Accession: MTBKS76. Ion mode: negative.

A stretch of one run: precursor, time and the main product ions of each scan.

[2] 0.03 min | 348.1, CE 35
<mzs>207.0 208.0 279.0 290.9 304.0 305.0</mzs>
<intensities>98 4 3 29 100 7</intensities>

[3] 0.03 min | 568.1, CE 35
<mzs>206.9 218.9 304.0 322.9 324.8 347.8 432.7 498.7 499.9 500.8 509.1 520.7 521.5 522.8</mzs>
<intensities>20 4 18 2 3 100 5 6 5 2 4 5 3 2</intensities>

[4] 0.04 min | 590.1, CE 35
<mzs>207.0 270.2 304.1 304.9 347.8 349.0 448.8 449.9 454.2 462.7 496.7 520.4 522.0 522.8 524.9 530.9 532.0 533.1 542.8 544.8 546.1 571.0</mzs>
<intensities>66 4 86 7 7 6 100 16 5 10 5 6 13 66 4 6 43 22 4 8 5 7</intensities>

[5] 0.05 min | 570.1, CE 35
<mzs>206.9 208.1 221.0 304.1 305.1 347.8 348.9 349.9 432.7 433.8 434.8 500.7 502.5 511.1 523.6 524.7 551.1</mzs>
<intensities>17 3 3 15 3 100 25 10 4 3 3 9 8 3 15 3 2</intensities>

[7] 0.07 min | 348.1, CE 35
<mzs>207.0 208.1 279.0 290.9 304.0 305.0</mzs>
<intensities>92 2 3 30 100 4</intensities>

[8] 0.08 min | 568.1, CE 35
<mzs>207.0 218.9 304.1 322.9 347.9 349.0 430.7 432.3 484.9 498.8 500.8 508.9 510.0 520.7 521.8 523.1 523.8 549.6</mzs>
<intensities>18 3 20 3 100 9 3 4 4 7 8 3 3 3 8 4 5 4</intensities>

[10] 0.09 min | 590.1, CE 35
<mzs>207.0 304.0 304.9 374.0 448.7 449.8 452.9 462.8 496.7 520.8 521.9 522.8 531.5 532.1 533.1 534.0 542.9 544.0 544.7 546.0 546.9 560.7</mzs>
<intensities>55 94 10 7 100 9 14 7 18 27 19 93 9 71 13 8 38 18 13 14 9 7</intensities>

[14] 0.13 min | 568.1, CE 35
<mzs>207.0 303.7 304.4 322.8 347.9 352.9 430.5 432.6 484.1 498.8 500.0 500.7 509.0 509.9 510.9 519.8 520.6 521.9 522.6 549.6</mzs>
<intensities>17 8 4 3 100 3 3 3 2 8 3 8 2 9 7 3 6 5 2 5</intensities>

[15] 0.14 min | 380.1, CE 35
<mzs>242.8 265.1 266.1 302.0 303.1 306.0 310.7 322.8 332.9 335.0 336.1 337.0 346.0</mzs>
<intensities>10 46 4 100 17 3 9 7 3 6 4 4 6</intensities>

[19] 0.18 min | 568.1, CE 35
<mzs>207.0 219.1 304.1 343.2 347.9 430.7 432.0 479.8 498.9 500.6 508.8 520.8 521.8</mzs>
<intensities>13 5 17 2 100 4 2 2 3 10 5 2 5</intensities>

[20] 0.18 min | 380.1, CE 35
<mzs>242.8 265.1 266.3 302.0 303.1 306.1 310.8 320.9 323.1 334.8 335.9 337.0 346.0</mzs>
<intensities>9 46 3 100 16 3 9 8 7 5 5 5 4</intensities>

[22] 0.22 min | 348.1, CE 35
<mzs>207.0 208.0 278.8 290.9 304.0 305.0</mzs>
<intensities>93 3 5 31 100 8</intensities>

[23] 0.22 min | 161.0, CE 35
<mzs>70.9 75.0 83.1 85.0 88.8 113.0 114.1 116.8 117.9 124.8 129.9 131.1 132.0 133.0 142.9 161.0</mzs>
<intensities>7 4 4 8 6 19 10 7 5 85 18 22 8 4 10 100</intensities>

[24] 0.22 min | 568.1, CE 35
<mzs>207.0 218.8 304.1 322.7 347.8 349.1 415.7 431.1 432.7 498.9 500.8 509.1 510.4 520.8 521.7 523.2 548.7 550.0</mzs>
<intensities>23 4 15 4 100 4 3 3 3 5 6 5 6 3 3 3 4 3</intensities>

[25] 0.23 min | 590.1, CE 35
<mzs>207.1 304.1 305.1 325.8 438.8 448.9 449.9 452.9 462.9 464.7 496.9 497.9 520.8 522.3 523.0 530.9 531.9 532.9 542.8 543.6 544.5 571.6</mzs>
<intensities>61 56 6 5 5 100 18 10 6 5 8 7 10 29 66 14 51 13 18 9 14 6</intensities>

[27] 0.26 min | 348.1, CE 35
<mzs>207.0 208.0 278.8 290.8 304.0 305.1</mzs>
<intensities>97 5 4 32 100 8</intensities>

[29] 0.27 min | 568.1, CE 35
<mzs>207.0 304.1 322.9 347.9 432.7 469.2 482.7 483.9 498.2 498.8 499.8 500.8 509.8 520.6 521.8 522.9 525.7 531.0 549.7 550.9</mzs>
<intensities>18 17 3 100 4 2 2 2 4 2 3 2 2 5 4 5 3 2 2 3</intensities>

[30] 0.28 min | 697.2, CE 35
<mzs>304.0 347.9 417.1 460.0 537.9 593.1 594.1 599.3 600.3 601.3 603.6 619.0 627.2 628.0 628.7 630.7 638.4 640.9 649.9 650.8 651.5 679.6</mzs>
<intensities>35 100 26 25 69 91 34 76 33 29 16 60 17 18 20 18 48 19 28 31 27 17</intensities>

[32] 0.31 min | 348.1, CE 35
<mzs>207.0 208.1 278.9 290.8 304.0 305.1</mzs>
<intensities>100 4 3 30 97 5</intensities>

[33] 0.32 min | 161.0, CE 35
<mzs>88.9 97.1 101.9 103.1 114.1 115.9 116.9 124.9 126.0 126.9 130.9 131.9 133.9 161.0</mzs>
<intensities>2 10 2 2 3 5 2 60 11 2 14 2 4 100</intensities>

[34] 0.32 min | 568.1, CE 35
<mzs>206.9 304.0 347.8 348.9 484.8 499.2 500.7 504.8 510.6 519.8 520.8 522.0 523.1</mzs>
<intensities>19 11 100 3 3 4 6 3 3 3 6 2 6</intensities>

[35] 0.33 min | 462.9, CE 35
<mzs>160.8 219.0 220.9 394.8 395.8 403.8 404.8 405.8 415.9 417.0 418.1</mzs>
<intensities>5 3 5 5 2 14 100 22 8 2 4</intensities>

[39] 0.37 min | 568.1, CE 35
<mzs>207.1 218.8 304.1 347.8 498.7 500.1 501.1 508.8 510.3 511.1 520.5 521.2 522.0 522.8</mzs>
<intensities>15 3 12 100 7 3 2 2 2 3 3 2 7 7</intensities>

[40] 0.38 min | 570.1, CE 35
<mzs>207.0 208.3 220.8 304.0 304.9 347.8 348.9 349.9 433.9 500.7 502.6 507.7 510.7 512.8 523.7 525.1 551.6</mzs>
<intensities>21 3 4 17 5 100 26 7 3 10 7 4 3 2 5 6 3</intensities>

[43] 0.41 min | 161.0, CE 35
<mzs>70.8 85.9 97.0 101.0 103.0 113.0 114.1 115.1 116.3 117.0 125.0 126.0 129.0 129.8 131.0 132.1 133.0 142.9 161.0</mzs>
<intensities>2 1 3 1 1 2 1 1 1 3 34 5 2 2 15 4 5 2 100</intensities>

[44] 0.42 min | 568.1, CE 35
<mzs>207.0 304.0 304.9 347.9 348.9 499.0 500.9 510.8 520.8 522.4 557.1</mzs>
<intensities>25 18 2 100 3 3 4 2 3 6 3</intensities>

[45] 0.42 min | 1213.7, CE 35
<mzs>508.0 525.1 526.1 596.7 669.4 709.8 787.5 886.3 991.2 1023.2 1137.0 1144.1 1146.4 1154.3 1164.5 1167.1 1175.8 1181.1 1193.1 1194.7</mzs>
<intensities>54 37 55 22 63 27 50 28 100 37 33 24 72 33 29 27 24 44 55 24</intensities>

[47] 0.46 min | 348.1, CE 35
<mzs>207.0 208.1 278.8 290.8 304.0 305.1</mzs>
<intensities>100 3 3 29 99 4</intensities>

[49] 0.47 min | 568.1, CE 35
<mzs>207.0 304.1 322.9 347.8 349.0 430.9 432.7 499.2 500.4 508.9 520.7 522.0 522.9 544.5</mzs>
<intensities>19 11 3 100 2 2 5 3 5 2 2 10 5 3</intensities>

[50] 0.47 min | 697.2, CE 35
<mzs>207.1 208.1 304.2 347.8 494.2 515.0 537.9 539.1 560.7 582.0 592.9 594.0 599.4 601.5 618.9 628.8 638.7 640.8 649.6 651.5 653.0 654.0</mzs>
<intensities>31 18 28 100 16 17 34 18 16 16 56 24 96 21 54 28 38 22 19 16 43 17</intensities>

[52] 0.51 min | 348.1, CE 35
<mzs>207.0 208.0 279.0 290.8 304.0 305.1</mzs>
<intensities>97 3 4 29 100 7</intensities>

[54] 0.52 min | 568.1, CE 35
<mzs>207.0 304.0 347.9 498.7 499.8 500.8 521.9 522.6</mzs>
<intensities>24 16 100 4 5 8 7 3</intensities>

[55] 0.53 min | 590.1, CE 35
<mzs>207.0 208.0 304.2 305.1 448.9 450.0 452.8 461.0 462.8 464.8 496.7 519.9 520.7 522.3 522.9 531.8 532.9 542.0 542.7 543.6 544.9 563.1</mzs>
<intensities>55 8 46 9 100 16 12 6 7 17 10 6 21 28 64 76 20 6 12 10 17 6</intensities>

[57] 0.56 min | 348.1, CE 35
<mzs>207.0 208.1 278.9 290.9 304.0 305.1</mzs>
<intensities>90 4 4 32 100 5</intensities>

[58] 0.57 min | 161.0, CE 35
<mzs>71.0 82.9 84.9 88.9 89.9 97.1 115.0 116.9 118.8 122.3 125.1 127.2 131.0 133.1 135.1 145.7 161.0</mzs>
<intensities>6 2 4 5 3 2 2 7 4 2 45 6 14 6 4 5 100</intensities>

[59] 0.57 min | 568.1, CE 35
<mzs>207.0 219.0 304.1 323.0 347.8 348.9 500.7 511.0 521.9 548.8</mzs>
<intensities>22 4 15 2 100 4 7 4 2 2</intensities>

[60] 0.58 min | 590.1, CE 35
<mzs>207.1 208.1 304.1 305.1 348.0 354.0 372.0 448.8 449.9 452.6 463.8 496.6 520.7 521.7 522.9 530.9 531.9 533.0 542.8 544.0 545.1 546.0</mzs>
<intensities>48 6 62 7 3 3 4 100 11 21 3 6 21 26 58 4 49 16 16 18 11 3</intensities>

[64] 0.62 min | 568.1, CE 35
<mzs>207.1 219.1 304.1 347.9 348.9 431.0 432.4 487.1 498.6 500.0 500.9 508.8 520.6 521.6 522.8 540.6 547.9 549.7</mzs>
<intensities>14 4 15 100 3 5 3 2 5 6 7 4 4 7 4 2 2 4</intensities>

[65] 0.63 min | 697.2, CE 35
<mzs>303.9 347.8 538.0 539.2 559.4 593.0 594.0 599.4 600.3 601.3 619.1 619.9 629.4 638.7 640.0 640.9 649.8 650.6 651.7 653.1 654.1 677.9</mzs>
<intensities>23 58 21 8 10 73 14 100 19 25 58 18 8 17 16 19 27 16 24 35 15 12</intensities>

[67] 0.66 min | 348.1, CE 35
<mzs>207.0 208.1 278.9 290.9 304.0 305.1</mzs>
<intensities>100 4 3 31 99 5</intensities>

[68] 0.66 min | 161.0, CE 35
<mzs>59.1 73.1 84.8 89.2 103.0 116.5 121.2 124.8 126.0 126.9 131.1 132.7 161.0</mzs>
<intensities>5 4 3 3 3 4 3 85 3 14 7 4 100</intensities>

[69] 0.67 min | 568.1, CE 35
<mzs>207.0 218.9 304.0 322.8 347.2 347.9 348.9 498.9 499.8 500.7 508.9 510.9 520.9 522.1 548.8</mzs>
<intensities>28 5 15 3 10 100 4 7 5 4 3 6 6 11 2</intensities>

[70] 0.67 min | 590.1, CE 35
<mzs>207.0 304.1 304.9 347.5 448.8 449.9 452.7 462.8 496.8 498.0 504.2 520.6 521.7 522.9 528.1 531.3 532.1 533.0 543.0 543.9 545.9 579.8</mzs>
<intensities>62 75 7 10 83 23 10 9 26 8 6 10 14 100 5 11 56 16 14 11 11 5</intensities>

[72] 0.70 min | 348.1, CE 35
<mzs>206.9 208.0 278.9 290.8 304.0 305.1</mzs>
<intensities>100 5 3 31 98 9</intensities>

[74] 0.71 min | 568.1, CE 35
<mzs>207.0 218.7 304.2 322.7 347.8 348.8 430.6 432.5 498.7 499.6 500.7 508.8 510.9 519.7 520.8 521.9 522.9 548.5</mzs>
<intensities>28 4 19 2 100 8 3 5 5 4 7 3 5 2 3 11 3 4</intensities>

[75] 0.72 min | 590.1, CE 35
<mzs>206.9 208.1 218.9 278.9 304.1 305.2 353.8 448.9 449.9 452.7 462.9 504.1 520.7 521.7 522.8 532.0 542.9 543.8 545.0 546.0 566.1 572.7</mzs>
<intensities>77 6 8 4 92 4 6 100 19 14 6 4 19 13 84 44 20 12 15 7 6 4</intensities>

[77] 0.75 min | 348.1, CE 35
<mzs>207.0 208.0 278.9 290.9 304.0 305.0</mzs>
<intensities>94 5 4 31 100 8</intensities>

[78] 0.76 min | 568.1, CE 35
<mzs>207.0 304.0 322.9 324.9 347.4 348.0 349.0 431.8 498.6 500.0 500.7 508.9 510.9 520.8 521.7 522.7</mzs>
<intensities>25 20 3 2 8 100 4 3 6 3 6 3 3 4 3 8</intensities>

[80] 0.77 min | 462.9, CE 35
<mzs>161.0 162.9 218.9 220.9 394.8 402.8 404.0 404.8 405.8 415.7 417.8</mzs>
<intensities>3 3 4 6 4 3 16 100 13 6 4</intensities>

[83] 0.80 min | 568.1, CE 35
<mzs>207.0 218.9 303.3 304.0 324.9 347.9 348.8 498.6 500.5 508.9 510.9 521.1 521.9 522.6 544.4 549.9 551.7</mzs>
<intensities>26 2 2 19 4 100 4 5 9 2 3 5 4 3 3 3 3</intensities>

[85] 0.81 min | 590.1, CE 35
<mzs>207.0 208.0 270.1 304.0 305.1 448.8 449.9 454.9 460.9 464.7 496.9 507.0 520.2 520.8 522.0 522.9 531.9 533.1 542.6 546.0 566.8 571.8</mzs>
<intensities>65 10 6 78 8 100 23 6 6 6 13 5 12 9 44 87 59 19 10 7 8 8</intensities>

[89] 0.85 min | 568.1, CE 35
<mzs>207.1 304.1 347.8 348.8 432.7 483.5 498.8 499.7 500.8 509.0 520.9 521.9 522.7 549.8</mzs>
<intensities>15 18 100 4 3 3 9 3 7 2 3 9 3 3</intensities>

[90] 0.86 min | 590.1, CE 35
<mzs>207.1 208.1 287.2 304.1 347.1 348.1 448.9 449.9 452.8 462.9 496.8 497.8 519.9 520.9 521.7 522.8 531.9 532.9 542.9 544.1 562.8 572.6</mzs>
<intensities>45 7 7 100 4 6 72 4 12 7 20 7 8 8 15 57 59 14 13 5 5 14</intensities>

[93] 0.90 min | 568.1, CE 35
<mzs>207.0 219.0 304.1 325.0 347.8 348.8 498.8 499.6 500.7 510.9 520.6 521.9 522.9 549.7</mzs>
<intensities>18 6 18 2 100 4 4 6 8 3 5 9 5 3</intensities>

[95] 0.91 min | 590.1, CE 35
<mzs>207.0 208.0 238.9 304.0 305.2 370.0 406.7 448.9 450.1 452.8 454.9 460.9 462.9 496.8 519.6 520.7 522.1 522.8 531.2 531.9 532.9 544.9</mzs>
<intensities>48 7 7 64 18 5 4 87 5 11 4 4 8 14 6 24 33 63 5 100 14 12</intensities>

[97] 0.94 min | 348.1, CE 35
<mzs>207.0 208.0 278.9 290.9 304.0 305.1</mzs>
<intensities>94 3 3 31 100 5</intensities>

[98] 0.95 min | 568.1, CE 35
<mzs>207.0 218.8 304.0 347.8 349.1 500.2 508.7 510.9 520.7 521.8 522.9</mzs>
<intensities>20 8 17 100 6 3 2 3 2 8 4</intensities>

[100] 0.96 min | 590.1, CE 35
<mzs>207.0 207.8 304.1 305.2 349.2 448.9 450.1 452.8 455.0 496.9 520.6 522.6 529.7 531.9 533.0 542.1 543.2 543.8 544.9 545.9 546.8 566.7</mzs>
<intensities>58 8 61 7 6 89 9 8 5 8 9 100 5 74 16 9 13 8 5 10 7 9</intensities>

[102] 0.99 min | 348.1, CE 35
<mzs>207.0 208.0 278.9 290.9 304.0 305.0</mzs>
<intensities>92 4 4 28 100 5</intensities>

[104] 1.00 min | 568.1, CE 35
<mzs>206.9 304.1 347.8 348.8 432.7 479.1 485.0 498.8 499.8 500.7 521.8 549.1 551.7</mzs>
<intensities>18 14 100 3 3 2 3 3 4 12 9 4 2</intensities>

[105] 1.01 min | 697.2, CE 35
<mzs>207.1 348.0 349.0 494.1 538.0 560.8 582.2 592.9 593.9 599.1 600.3 601.3 619.0 628.6 638.8 639.7 640.8 651.1 651.8 653.0 654.2 678.8</mzs>
<intensities>22 85 14 28 38 15 14 79 40 100 40 26 64 36 52 24 50 24 33 62 23 17</intensities>

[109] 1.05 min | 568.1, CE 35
<mzs>207.0 218.9 304.1 347.9 348.9 482.5 498.8 499.9 500.8 521.4 538.4</mzs>
<intensities>21 5 18 100 6 2 3 2 8 6 2</intensities>

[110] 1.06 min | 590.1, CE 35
<mzs>207.0 208.0 304.1 305.1 448.8 449.9 452.8 458.9 463.0 465.0 496.7 498.4 520.9 521.9 522.9 530.9 531.9 532.9 542.2 542.8 544.0 570.5</mzs>
<intensities>52 8 100 13 100 11 20 7 10 7 7 8 18 19 61 11 80 33 12 33 11 9</intensities>
